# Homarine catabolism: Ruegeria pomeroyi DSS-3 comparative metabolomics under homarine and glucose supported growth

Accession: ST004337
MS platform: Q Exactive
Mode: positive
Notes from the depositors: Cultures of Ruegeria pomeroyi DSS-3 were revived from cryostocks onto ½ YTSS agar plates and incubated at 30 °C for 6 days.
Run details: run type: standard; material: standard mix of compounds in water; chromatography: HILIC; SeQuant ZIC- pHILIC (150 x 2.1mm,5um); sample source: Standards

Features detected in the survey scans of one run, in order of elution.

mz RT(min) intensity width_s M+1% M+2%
364.342 2.81 1.9e4 34 - -
350.326 2.81 1.7e4 37 - -
394.352 2.83 2.0e4 49 - -
182.190 2.83 1.5e4 30 - -
227.163 2.83 1.4e4 30 - -
114.055 2.85 1.9e4 35 - -
212.164 2.85 1.5e4 26 - -
278.203 2.86 1.6e4 49 - -
89.060 2.86 1.6e4 30 - -
288.253 2.88 1.5e4 9 - -
123.031 2.91 2.2e4 10 - -
185.154 2.91 1.9e4 19 - -
123.117 2.92 1.7e4 17 - -
482.405 2.92 1.7e4 24 - -
154.072 2.94 1.5e4 6 - -
106.075 2.96 1.8e4 54 - -
168.123 2.96 1.8e4 25 - -
67.030 2.97 1.9e4 34 - -
148.097 3.02 1.8e4 10 - -
124.095 3.02 1.7e4 26 - -
69.045 3.03 1.5e5 15 - -
101.060 3.05 1.5e4 25 - -
135.102 3.05 1.5e4 8 - -
316.188 3.07 6.3e4 53 - -
171.014 3.07 3.5e4 19 - -
257.222 3.07 1.5e4 41 - -
127.050 3.08 7.8e4 19 - -
124.087 3.10 7.2e4 12 - -
137.082 3.10 6.3e4 6 - -
136.087 3.10 4.2e4 4 - -
163.098 3.10 3.6e4 8 - -
474.893 3.10 2.9e4 38 - -
154.097 3.10 2.6e4 5 - -
108.056 3.10 2.1e4 20 - -
167.093 3.10 1.8e4 29 - -
169.109 3.10 1.8e4 8 - -
424.363 3.10 1.7e4 57 - -
148.087 3.10 1.7e4 19 - -
99.067 3.10 1.6e4 16 - -
166.098 3.10 1.6e4 5 - -
149.032 3.11 1.7e4 10 - -
257.150 3.11 1.5e4 6 - -
176.035 3.13 5.3e4 25 - -
257.116 3.13 2.1e4 11 - -
157.097 3.13 1.6e4 16 - -
391.960 3.14 3.2e4 33 - -
367.332 3.14 1.7e4 37 - -
335.158 3.14 1.7e4 32 - -
302.305 3.14 1.6e4 15 - -
552.870 3.16 1.9e4 25 - -
441.404 3.16 1.7e4 10 - -
317.192 3.16 1.5e4 26 - -
250.051 3.18 9.5e4 73 - -
216.067 3.18 3.8e4 20 - -
199.180 3.18 2.3e4 38 - -
185.129 3.18 1.9e4 124 - -
176.139 3.18 1.9e4 18 - -
104.037 3.19 2.5e4 65 - -
204.123 3.19 1.9e4 11 - -
148.097 3.19 1.9e4 4 - -
302.147 3.19 1.7e4 37 - -
162.009 3.19 1.7e4 20 - -
261.121 3.21 1.7e5 56 - -
285.098 3.21 1.1e5 71 - -
332.186 3.21 2.8e4 33 - -
150.556 3.21 2.2e4 4 - -
240.171 3.21 1.7e4 26 - -
213.094 3.21 1.6e4 40 - -
537.166 3.22 3.0e4 9 - -
332.162 3.22 2.6e4 14 - -
94.046 3.22 1.9e4 7 - -
365.316 3.22 1.8e4 34 - -
236.073 3.24 3.7e4 20 - -
475.297 3.24 2.7e4 9 - -
154.086 3.24 2.2e4 20 - -
105.045 3.25 6.8e4 62 - -
107.071 3.25 3.3e4 49 - -
147.080 3.25 3.0e4 28 - -
286.102 3.25 2.7e4 6 - -
64.017 3.27 9.3e4 62 - -
277.095 3.27 4.6e4 25 - -
420.331 3.27 2.8e4 9 - -
222.149 3.27 2.1e4 22 - -
115.051 3.28 3.0e4 5 - -
680.479 3.28 2.9e4 41 - -
145.985 3.28 2.7e4 16 - -
226.159 3.30 5.1e4 47 - -
279.159 3.30 4.2e4 27 - -
198.128 3.30 4.1e4 49 - -
133.063 3.31 2.9e4 10 - -
226.853 3.33 4.1e4 8 - -
123.930 3.33 2.4e4 10 - -
118.123 3.36 4.7e4 82 - -
93.022 3.37 8.2e4 231 - -
212.143 3.37 5.8e4 112 - -
66.035 3.37 3.7e4 19 - -
208.170 3.37 3.5e4 43 - -
148.062 3.39 7.0e4 19 - -
152.047 3.40 8.6e4 14 - -
141.000 3.40 7.6e4 72 - -
